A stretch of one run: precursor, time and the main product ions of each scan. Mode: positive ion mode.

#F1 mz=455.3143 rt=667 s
Mz <- c(129.0879, 176.0197, 184.8899, 210.1489, 226.9520, 228.2280, 263.1258, 269.0996, 295.9821, 296.3349, 299.0821, 334.1967, 341.3549, 352.2864, 367.1795, 373.2221, 385.2366, 386.1864, 389.1806, 397.2390, 397.2827, 412.3262, 433.6711, 452.2135, 452.3870, 452.8062, 453.1721, 453.2255, 453.2874, 453.3911, 453.5187, 453.7924, 455.3095)
rel <- c(4.1, 5.1, 3.9, 7.8, 5.8, 3.9, 3.9, 4.3, 4.8, 4.8, 3.9, 4.8, 3.9, 6.0, 4.2, 4.4, 4.6, 4.8, 4.1, 4.5, 4.7, 4.6, 4.9, 4.6, 4.4, 4.5, 5.9, 8.9, 10.5, 95.7, 5.6, 3.9, 100.0)

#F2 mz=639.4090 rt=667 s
Mz <- c(115.0664, 117.0862, 122.0940, 142.9409, 150.1047, 169.0816, 226.9515, 265.9680, 316.2596, 335.2126, 365.0621, 396.2176, 397.2192, 401.9216, 473.2847, 478.0725, 513.3254, 520.5746, 569.3039, 569.4553, 570.3084, 570.3535, 570.4647, 572.4605, 573.1089, 607.5101, 619.3849, 620.4056, 624.1391, 636.4232, 636.5253, 637.3591, 637.4312, 637.4939, 637.6915, 639.4060)
rel <- c(6.4, 6.9, 11.3, 7.0, 6.3, 6.0, 10.7, 7.5, 7.3, 6.6, 6.4, 9.5, 11.0, 6.3, 6.9, 7.9, 7.7, 6.6, 7.9, 28.4, 6.6, 6.7, 20.2, 6.2, 6.0, 6.4, 6.6, 9.3, 8.6, 33.8, 13.0, 9.2, 20.5, 6.9, 8.3, 100.0)

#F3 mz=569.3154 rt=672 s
Mz <- c(119.0845, 136.1116, 141.0857, 142.9374, 155.0655, 158.9688, 197.9704, 213.0582, 226.9478, 226.9757, 241.2562, 265.2574, 265.9742, 269.2985, 294.9350, 300.9157, 301.1954, 318.2799, 321.9762, 362.9243, 375.8293, 395.9663, 399.1171, 399.2324, 430.9098, 508.4665, 509.4857, 527.1245, 550.5833, 551.0224, 552.4874, 565.6240, 566.3770, 567.2507, 567.3937, 569.3113)
rel <- c(7.6, 6.8, 5.9, 7.1, 6.6, 12.1, 5.9, 7.4, 24.4, 6.0, 7.4, 7.1, 6.8, 7.4, 5.9, 6.8, 6.6, 8.7, 6.5, 12.7, 8.3, 7.1, 7.3, 6.5, 17.5, 9.3, 6.5, 6.5, 6.2, 6.0, 7.7, 6.3, 8.8, 10.0, 6.3, 100.0)

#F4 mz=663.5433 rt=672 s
Mz <- c(113.0597, 122.0983, 134.1151, 142.9356, 149.0992, 166.9185, 179.1145, 226.9507, 231.0870, 261.1277, 315.8701, 356.1614, 362.9230, 377.2080, 430.9101, 447.2958, 479.9713, 488.3223, 495.2604, 503.3283, 525.2764, 579.3573, 595.9294, 599.4668, 599.9006, 619.7360, 623.4178, 639.7783, 645.6638, 645.9346, 646.4405, 649.5360, 660.3920, 661.3851, 661.4523, 663.5414)
rel <- c(5.8, 5.7, 5.7, 5.4, 5.4, 5.7, 5.5, 8.4, 5.8, 6.4, 6.2, 5.9, 8.4, 5.7, 7.5, 6.3, 5.9, 8.1, 6.7, 6.0, 7.7, 5.5, 5.5, 5.9, 6.2, 5.7, 6.4, 5.7, 5.5, 6.7, 5.8, 5.9, 7.3, 7.5, 7.7, 100.0)

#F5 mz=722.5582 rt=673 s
Mz <- c(202.0912, 207.1232, 226.9486, 271.0780, 296.8623, 309.1115, 315.1734, 341.1207, 351.1534, 380.2482, 388.2301, 430.9146, 518.8360, 551.3070, 566.8738, 587.3026, 591.3804, 602.5012, 603.4590, 613.3256, 657.3671, 685.4177, 686.9973, 697.4962, 703.1581, 707.9689, 711.7125, 718.7574, 718.8139, 719.4130, 719.4943, 719.8167, 720.1156, 720.4843, 720.8280, 722.5541)
rel <- c(9.4, 9.4, 21.5, 9.6, 13.4, 11.2, 9.0, 8.9, 8.9, 8.9, 8.7, 12.5, 10.5, 9.2, 8.7, 8.5, 8.9, 8.9, 8.5, 8.9, 17.4, 11.9, 9.4, 12.7, 8.3, 12.5, 8.3, 15.7, 13.9, 10.9, 8.5, 18.1, 8.9, 13.7, 19.7, 100.0)

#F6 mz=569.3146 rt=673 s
Mz <- c(107.0862, 137.1117, 142.9379, 158.9625, 220.2497, 225.2069, 226.9491, 253.2062, 253.8685, 254.2815, 265.9602, 268.2575, 283.1502, 291.0750, 294.9276, 300.9880, 352.1909, 357.1610, 362.9246, 363.9136, 392.8791, 430.8401, 430.9107, 451.0031, 506.5130, 525.2659, 526.4662, 527.3297, 543.3218, 552.5133, 558.0521, 566.5839, 566.6796, 567.3494, 567.4474, 569.3124)
rel <- c(6.9, 5.4, 4.9, 7.8, 6.9, 7.3, 22.8, 5.8, 5.3, 5.1, 6.6, 5.9, 5.0, 5.3, 6.8, 4.9, 6.8, 6.3, 7.7, 5.0, 5.1, 5.3, 4.9, 7.3, 6.6, 6.3, 4.9, 6.1, 6.2, 5.5, 5.7, 5.5, 5.9, 8.6, 5.3, 100.0)

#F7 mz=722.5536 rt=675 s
Mz <- c(147.0987, 243.1520, 274.1772, 278.1760, 279.1927, 283.2343, 285.0695, 287.8519, 291.2181, 299.2508, 340.1939, 375.2434, 430.9163, 454.2853, 495.5577, 567.9035, 590.3848, 607.3972, 639.5171, 640.0306, 651.4503, 680.3167, 685.4246, 702.1622, 707.4776, 707.9753, 708.2348, 708.4732, 718.4194, 718.8165, 718.9956, 719.4263, 719.5109, 719.8170, 720.4521, 722.5527)
rel <- c(5.0, 5.0, 6.0, 6.1, 5.5, 6.1, 4.8, 6.8, 5.1, 4.7, 4.7, 5.0, 5.3, 4.8, 5.0, 5.7, 5.5, 5.0, 5.0, 5.1, 5.0, 6.2, 6.6, 4.9, 4.8, 5.1, 6.5, 5.6, 5.6, 8.0, 5.5, 5.9, 9.4, 15.0, 5.9, 100.0)

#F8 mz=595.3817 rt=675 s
Mz <- c(111.0374, 155.1202, 156.0810, 159.9663, 161.0960, 164.9202, 184.8895, 200.8965, 200.9416, 226.9504, 232.1383, 239.2635, 243.1210, 254.2877, 254.8752, 296.3177, 319.2325, 324.3485, 366.2267, 371.2331, 402.2567, 463.2843, 467.5350, 492.5476, 510.5469, 517.8400, 520.5791, 525.2872, 530.1634, 551.3499, 573.5187, 592.4196, 592.6144, 593.2576, 593.3407, 595.3802)
rel <- c(8.5, 8.1, 8.2, 5.8, 6.1, 5.9, 11.9, 7.6, 6.6, 5.9, 6.9, 6.6, 7.8, 6.7, 6.6, 7.0, 7.9, 6.2, 7.2, 7.5, 7.3, 8.5, 7.9, 9.9, 5.9, 5.9, 6.4, 29.4, 7.2, 6.7, 6.6, 6.9, 7.5, 10.7, 6.4, 100.0)

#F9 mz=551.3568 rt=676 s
Mz <- c(76.9042, 121.1001, 142.9363, 207.1795, 217.1326, 239.1470, 256.2629, 270.2898, 315.9099, 322.1700, 345.2053, 348.9911, 377.9748, 441.2924, 464.5155, 465.2407, 469.2028, 471.7714, 478.3171, 481.2610, 481.3121, 482.3126, 492.5532, 502.5032, 507.5528, 520.5438, 527.9990, 532.4582, 536.5026, 548.4348, 548.8583, 549.3320, 549.3643, 549.4600, 551.3537)
rel <- c(6.6, 8.8, 6.6, 7.3, 7.0, 6.1, 7.1, 7.1, 7.8, 6.8, 6.3, 6.1, 7.8, 6.6, 7.3, 6.3, 7.0, 6.5, 6.1, 31.1, 7.0, 7.8, 13.1, 6.0, 6.6, 7.1, 9.4, 7.5, 6.6, 8.6, 7.5, 6.1, 11.9, 9.6, 100.0)

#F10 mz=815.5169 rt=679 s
Mz <- c(141.1186, 151.1485, 164.9579, 181.0873, 189.1463, 191.1472, 198.0049, 227.0009, 253.1503, 264.1877, 279.2828, 431.3924, 458.3420, 489.4138, 494.6646, 496.3738, 555.5007, 580.5134, 648.5356, 648.5871, 675.6793, 678.0925, 679.5944, 680.4321, 709.5906, 730.5759, 790.0137, 793.4253, 793.7281, 794.3675, 794.6952, 795.0161, 795.3439, 809.9322, 813.7143, 813.8292)
rel <- c(62.2, 56.7, 55.4, 63.5, 62.2, 63.5, 66.2, 85.1, 66.2, 75.7, 58.1, 62.2, 62.2, 64.8, 55.4, 66.2, 58.1, 55.4, 56.7, 59.4, 59.4, 70.2, 56.7, 66.2, 59.4, 73.0, 100.0, 77.0, 70.2, 56.7, 91.9, 60.8, 68.9, 67.6, 81.1, 66.2)

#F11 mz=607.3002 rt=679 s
Mz <- c(157.1335, 159.0003, 164.9547, 166.9558, 184.9270, 210.9677, 226.9972, 250.2829, 266.0216, 281.1063, 297.9841, 299.1328, 336.9991, 341.2851, 352.3309, 353.3142, 371.2364, 392.3728, 403.0105, 403.0944, 470.0305, 494.6768, 520.6985, 539.4474, 540.4372, 563.6038, 567.4142, 587.5701, 589.5934, 603.5461, 604.1917, 604.5253, 604.5587, 605.0336, 605.5498, 605.6682)
rel <- c(11.9, 9.2, 100.0, 11.7, 8.6, 34.4, 24.6, 8.6, 13.5, 15.2, 10.0, 10.4, 10.2, 11.1, 10.0, 9.2, 13.7, 9.0, 9.0, 9.6, 15.8, 10.0, 12.9, 11.5, 9.2, 10.0, 8.8, 12.1, 8.8, 9.6, 10.4, 14.3, 18.4, 9.0, 40.4, 8.6)

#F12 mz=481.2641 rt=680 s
Mz <- c(196.1632, 245.1512, 263.2144, 275.1564, 275.2357, 283.3453, 297.1322, 309.2726, 311.2816, 313.1457, 356.4221, 398.2809, 411.3157, 413.3528, 417.2184, 427.2923, 432.4591, 439.3200, 441.3927, 442.4018, 474.9030, 477.3700, 478.4187, 478.5711, 479.2811, 479.3465, 479.4960)
rel <- c(16.9, 18.4, 20.8, 20.8, 22.7, 21.3, 16.9, 21.3, 17.9, 17.9, 20.3, 20.3, 24.6, 18.4, 16.9, 18.4, 20.8, 23.2, 100.0, 39.1, 21.7, 19.3, 20.8, 18.4, 19.3, 19.8, 17.4)

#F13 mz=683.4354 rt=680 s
Mz <- c(158.9951, 170.1314, 213.1564, 222.1208, 253.9328, 265.1523, 272.1403, 317.7769, 320.9355, 359.1329, 373.1905, 381.3752, 387.3731, 415.4477, 428.0167, 429.1883, 494.6764, 550.6100, 562.6489, 613.4698, 614.4689, 616.5247, 632.6558, 636.0497, 645.0722, 663.2360, 663.7999, 664.0820, 671.6023, 679.6306, 680.5909, 680.7110, 681.0493, 681.0908, 681.5675, 681.6205)
rel <- c(46.5, 43.0, 40.4, 42.1, 47.4, 39.5, 40.4, 46.5, 39.5, 39.5, 43.0, 39.5, 44.8, 45.6, 43.9, 43.9, 54.4, 50.9, 44.8, 59.6, 57.0, 48.2, 47.4, 45.6, 43.0, 40.4, 44.8, 58.8, 49.1, 50.9, 100.0, 74.5, 43.9, 42.1, 57.0, 58.8)

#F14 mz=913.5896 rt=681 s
Mz <- c(98.1148, 103.0936, 164.9577, 225.1570, 226.9993, 261.1968, 266.0159, 268.0285, 285.3020, 324.9417, 331.1858, 393.2875, 402.0356, 439.8960, 469.4298, 494.6689, 494.7403, 495.6757, 496.6681, 522.7081, 523.4239, 523.7111, 523.7792, 582.9514, 591.0628, 608.6022, 634.5346, 635.5980, 641.2308, 657.4834, 659.4999, 678.6878, 731.6082, 783.5816, 873.0941, 910.5582)
rel <- c(19.1, 14.1, 14.1, 15.0, 45.0, 15.0, 16.2, 15.6, 15.6, 15.0, 14.1, 15.9, 16.6, 15.3, 14.7, 100.0, 18.1, 96.2, 18.4, 65.6, 16.2, 36.8, 14.1, 15.9, 14.4, 13.7, 24.1, 18.4, 14.1, 25.6, 20.3, 18.4, 13.7, 16.6, 14.7, 14.1)

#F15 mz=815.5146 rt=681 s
Mz <- c(113.0841, 147.1520, 150.1622, 159.0036, 221.1045, 226.9976, 313.2443, 335.3537, 438.3652, 455.4313, 459.5183, 482.9003, 495.6993, 513.4308, 518.4720, 589.5346, 591.4936, 624.9593, 678.5782, 753.6735, 756.3370, 789.3585, 789.6946, 790.0496, 790.0917, 790.6955, 791.0264, 791.3506, 795.3597, 795.4439, 796.3760, 812.0170, 812.8680, 813.6213, 813.6625, 813.8238)
rel <- c(49.0, 45.0, 54.0, 51.0, 46.0, 48.0, 46.0, 45.0, 45.0, 88.0, 54.0, 54.0, 57.0, 52.0, 71.0, 51.0, 46.0, 45.0, 60.0, 46.0, 49.0, 51.0, 55.0, 74.0, 58.0, 100.0, 54.0, 48.0, 49.0, 46.0, 54.0, 64.0, 45.0, 59.0, 75.0, 47.0)

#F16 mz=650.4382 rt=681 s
Mz <- c(141.8452, 144.9701, 156.1716, 164.9555, 210.9709, 221.2466, 227.0046, 244.0087, 253.9360, 263.1466, 286.2711, 311.9879, 394.2828, 395.2725, 396.3065, 398.3087, 413.2925, 420.3100, 439.3618, 447.9972, 513.7330, 548.3874, 551.4681, 575.6312, 580.9827, 581.5825, 587.6368, 591.5081, 598.7675, 607.4367, 634.2889, 635.0461, 647.5519, 647.6631, 648.5637, 648.6614)
rel <- c(20.6, 18.7, 26.6, 40.2, 39.3, 18.7, 29.4, 25.7, 19.6, 19.2, 18.7, 24.8, 21.0, 19.2, 29.4, 21.0, 19.6, 32.2, 22.9, 24.3, 20.1, 23.4, 22.9, 21.0, 19.6, 27.6, 29.0, 23.8, 29.0, 37.4, 19.6, 18.7, 27.1, 18.7, 100.0, 28.5)

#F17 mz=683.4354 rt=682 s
Mz <- c(90.9957, 143.1022, 145.1332, 164.9555, 184.9323, 186.1605, 189.2037, 226.9989, 234.1699, 243.2104, 266.2394, 267.0617, 274.1373, 313.9354, 319.2904, 375.3626, 387.3694, 453.2508, 456.9535, 489.4223, 510.6566, 521.5997, 526.9594, 550.5947, 582.5193, 597.4438, 613.4682, 624.8701, 636.0702, 663.9029, 665.0830, 668.5319, 679.6235, 680.6039, 680.7212, 681.5935)
rel <- c(36.8, 30.8, 30.1, 61.7, 36.1, 35.3, 31.6, 51.9, 39.1, 44.4, 44.4, 33.8, 34.6, 33.1, 29.3, 33.1, 33.1, 30.1, 33.1, 41.4, 30.1, 30.1, 33.1, 50.4, 43.6, 30.8, 84.2, 34.6, 45.9, 34.6, 29.3, 32.3, 53.4, 76.7, 67.7, 100.0)

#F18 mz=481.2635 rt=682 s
Mz <- c(133.1178, 144.1063, 149.0439, 153.1321, 158.9991, 193.0893, 209.0861, 227.0014, 228.2740, 243.1701, 243.9953, 284.3481, 294.2334, 315.2204, 321.9456, 341.3069, 397.3204, 407.2810, 422.1036, 425.3116, 440.2261, 441.3951, 442.3896, 467.3729, 478.3849, 478.4290, 479.3613, 479.4386)
rel <- c(20.7, 25.5, 20.1, 20.7, 28.3, 26.6, 20.7, 41.8, 21.2, 23.4, 29.9, 22.3, 19.0, 20.7, 25.0, 22.3, 26.6, 20.7, 19.6, 19.6, 20.7, 100.0, 30.4, 21.7, 62.5, 24.4, 32.6, 44.0)

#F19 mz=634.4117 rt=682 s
Mz <- c(133.1167, 158.9984, 160.1140, 165.1525, 226.9995, 252.9285, 265.2173, 270.3015, 284.8854, 296.2581, 309.3358, 336.4008, 362.9985, 373.3253, 396.3133, 418.2927, 431.0129, 482.4152, 499.0165, 503.4048, 567.0120, 569.4378, 569.5142, 587.5964, 596.6218, 604.5289, 616.2820, 631.3992, 631.4683, 632.5271, 632.5773, 632.6461, 632.7813)
rel <- c(25.9, 26.6, 15.5, 19.1, 100.0, 16.6, 15.8, 16.6, 19.1, 16.2, 16.2, 20.1, 36.7, 15.5, 16.2, 16.9, 54.3, 19.8, 23.0, 14.8, 40.6, 17.3, 18.0, 34.5, 19.4, 16.9, 28.4, 23.4, 16.2, 22.7, 21.9, 23.4, 17.6)

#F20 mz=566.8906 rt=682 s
Mz <- c(108.1025, 130.0151, 158.9954, 159.0153, 189.1188, 190.9490, 227.0000, 260.3034, 273.3163, 295.0022, 315.3406, 363.0054, 391.2850, 420.3306, 431.0064, 432.0125, 449.4745, 459.0388, 481.4059, 486.4149, 486.5379, 499.0200, 501.4928, 518.8984, 523.6428, 530.4423, 548.5928, 563.5125, 563.5686, 564.5834, 564.6576, 564.7300, 565.3739)
rel <- c(11.7, 12.0, 26.2, 11.1, 9.5, 9.3, 100.0, 9.3, 9.5, 19.9, 8.8, 40.2, 8.3, 8.6, 11.3, 7.9, 8.8, 9.0, 7.9, 7.9, 8.3, 7.9, 6.8, 8.1, 10.2, 9.7, 8.8, 5.9, 7.7, 6.5, 9.0, 15.1, 7.2)

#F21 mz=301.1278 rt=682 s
Mz <- c(184.9278, 185.9270, 197.1794, 253.9488, 282.7260, 283.2383, 284.2307, 299.1830, 301.1292)
rel <- c(100.0, 68.3, 63.3, 81.7, 66.7, 80.0, 71.7, 81.7, 60.0)

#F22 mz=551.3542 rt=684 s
Mz <- c(122.1204, 130.0152, 199.1376, 210.1625, 235.1824, 256.3177, 264.3269, 295.2314, 380.3076, 436.8336, 477.8797, 481.3652, 485.5905, 492.6619, 493.6680, 496.0236, 505.5063, 508.4286, 508.6578, 510.2658, 534.6831, 548.4671, 548.5421, 548.5840, 548.6633, 548.7219, 549.4443, 549.5078, 549.5778, 549.6996)
rel <- c(42.0, 42.0, 49.0, 50.0, 35.0, 35.0, 38.0, 38.0, 35.0, 43.0, 39.0, 100.0, 42.0, 90.9, 37.0, 37.0, 33.0, 36.0, 27.0, 52.0, 30.0, 37.0, 79.0, 38.0, 41.0, 35.0, 64.0, 41.0, 31.0, 27.0)

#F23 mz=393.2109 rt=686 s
Mz <- c(130.0382, 149.0852, 157.0170, 159.0264, 167.1172, 210.2242, 227.0448, 257.0611, 258.0319, 313.0855, 351.3561, 390.3566, 391.3074, 391.3559, 391.4192)
rel <- c(48.0, 61.0, 61.0, 100.0, 67.6, 55.8, 61.0, 45.4, 66.2, 45.4, 48.0, 45.4, 66.2, 58.4, 46.8)

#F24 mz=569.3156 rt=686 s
Mz <- c(136.1628, 159.0318, 173.1513, 209.1662, 225.1093, 227.0474, 231.0346, 257.0735, 261.2363, 295.0659, 305.2974, 363.0768, 364.0700, 405.3089, 431.0965, 433.2428, 436.6596, 447.3609, 455.4007, 478.7513, 479.7231, 491.7617, 497.4805, 499.0992, 508.7020, 508.8143, 510.7740, 511.7732, 523.5497, 528.5621, 535.7350, 566.8598, 567.4914, 567.5526, 567.7001, 567.7468)
rel <- c(30.5, 26.7, 22.8, 20.6, 31.1, 100.0, 20.0, 22.2, 25.0, 45.6, 29.4, 53.9, 21.7, 22.8, 27.8, 23.3, 27.8, 23.3, 23.3, 27.2, 21.1, 21.1, 22.8, 26.7, 20.0, 27.2, 21.1, 20.6, 20.0, 30.0, 20.6, 26.7, 27.8, 30.5, 28.9, 21.7)

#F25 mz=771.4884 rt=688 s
Mz <- c(148.9904, 159.0296, 164.9897, 223.2375, 227.0463, 236.2560, 266.0782, 344.7234, 363.0800, 367.9584, 373.3877, 431.1023, 431.4753, 433.4831, 499.1148, 505.5505, 508.5449, 547.5939, 567.1300, 635.1533, 636.6964, 677.7486, 697.5217, 701.6813, 703.1744, 711.7944, 723.9924, 725.7665, 726.0132, 744.5329, 746.4741, 754.4734, 759.3013, 759.5671, 768.8231, 769.9092)
rel <- c(13.5, 54.0, 22.9, 15.7, 100.0, 15.4, 29.2, 13.5, 22.6, 17.1, 18.7, 32.8, 17.6, 15.7, 34.4, 20.9, 14.9, 14.1, 41.9, 29.2, 20.9, 16.3, 14.1, 18.7, 13.8, 15.7, 14.1, 25.9, 14.3, 15.2, 15.4, 15.2, 16.8, 14.9, 19.3, 33.3)

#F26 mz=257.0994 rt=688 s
Mz <- c(108.9176, 112.0183, 121.0355, 167.1558, 187.1329, 202.9541, 227.2408, 239.2487, 255.1970, 255.2288, 255.2759)
rel <- c(73.6, 68.0, 69.8, 75.5, 71.7, 73.6, 75.5, 66.0, 100.0, 83.0, 69.8)

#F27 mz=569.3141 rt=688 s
Mz <- c(122.1484, 159.0299, 169.2211, 171.1297, 184.9634, 185.1855, 201.0387, 209.1633, 227.0498, 228.0578, 266.0685, 267.0728, 285.2685, 295.0687, 298.1123, 299.0548, 323.3227, 332.3804, 363.0811, 363.1324, 384.1398, 402.1291, 431.0988, 450.6890, 481.3420, 484.3909, 493.3610, 497.4816, 499.1276, 504.6647, 521.5057, 521.8203, 525.7695, 553.5648, 566.5773, 567.5604)
rel <- c(24.5, 26.0, 36.0, 18.0, 18.0, 21.5, 21.0, 18.0, 100.0, 21.0, 19.0, 17.5, 24.5, 47.0, 21.0, 18.5, 24.0, 25.5, 37.5, 19.0, 24.0, 27.5, 37.0, 24.0, 22.0, 18.5, 20.0, 24.0, 24.5, 19.0, 22.5, 18.0, 18.0, 18.0, 17.5, 45.0)

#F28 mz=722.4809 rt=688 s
Mz <- c(115.1219, 164.9943, 227.0501, 340.4016, 429.4639, 441.4313, 442.4482, 445.5060, 448.1092, 490.0019, 495.5042, 526.7147, 545.0780, 548.6205, 557.5953, 596.6851, 650.7072, 652.1503, 652.7163, 653.6783, 657.6369, 657.6981, 665.7325, 670.7394, 675.9308, 685.7281, 686.0129, 697.4113, 708.2617, 717.8138, 719.1169, 719.8171, 720.1233)
rel <- c(31.2, 36.3, 63.7, 29.9, 29.9, 34.4, 31.2, 30.6, 38.9, 34.4, 52.9, 35.7, 39.5, 31.2, 30.6, 32.5, 49.7, 41.4, 42.7, 49.0, 33.1, 31.2, 38.2, 43.9, 33.7, 44.6, 35.0, 36.9, 32.5, 42.0, 100.0, 38.9, 48.4)

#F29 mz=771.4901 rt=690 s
Mz <- c(153.1243, 158.9960, 215.1717, 226.9991, 229.1735, 235.1816, 313.3247, 332.9117, 337.1707, 349.2616, 363.0033, 378.3253, 390.3593, 402.0148, 408.6831, 430.9989, 471.1359, 485.3827, 491.4280, 499.0027, 516.5375, 567.0129, 634.5488, 635.0185, 636.5613, 685.4703, 695.5900, 697.8663, 705.6013, 715.6190, 731.8706, 734.4198, 746.0087, 768.6827, 769.6959)
rel <- c(19.4, 25.3, 19.4, 100.0, 19.7, 16.4, 15.1, 16.4, 15.8, 15.5, 41.4, 21.7, 16.8, 24.0, 15.8, 26.0, 19.1, 14.8, 15.8, 17.8, 15.5, 20.7, 17.1, 19.7, 16.4, 17.1, 15.1, 16.8, 15.1, 16.1, 18.7, 21.0, 17.1, 15.5, 17.4)

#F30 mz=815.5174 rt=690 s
Mz <- c(226.9991, 257.9861, 266.0179, 267.8911, 323.3893, 337.0063, 367.2955, 405.2379, 475.3967, 517.4155, 522.7072, 531.4592, 592.6451, 598.4985, 635.5416, 650.5706, 650.6065, 676.5863, 678.5828, 680.6002, 681.6038, 726.3133, 743.1518, 749.6495, 769.6076, 769.7291, 770.7621, 781.4308, 785.6486, 790.0175, 791.0248, 798.7073, 812.6829, 813.4227, 813.6328, 813.7136)
rel <- c(46.0, 46.0, 44.0, 62.0, 45.0, 45.0, 47.0, 47.0, 55.0, 46.0, 44.0, 61.0, 56.0, 59.0, 57.0, 62.0, 60.0, 46.0, 46.0, 55.0, 45.0, 45.0, 54.0, 76.0, 55.0, 44.0, 45.0, 50.0, 46.0, 48.0, 60.0, 50.0, 55.0, 46.0, 54.0, 100.0)

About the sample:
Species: Cyanobacteria
MS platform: maXis
Study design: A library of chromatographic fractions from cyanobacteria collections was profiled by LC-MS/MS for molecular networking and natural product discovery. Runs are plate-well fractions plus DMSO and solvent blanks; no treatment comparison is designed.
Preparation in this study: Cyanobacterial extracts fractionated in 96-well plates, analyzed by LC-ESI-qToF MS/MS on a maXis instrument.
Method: LC-ESI-qToF MS/MS, maXis
Project: Cyanobacteria
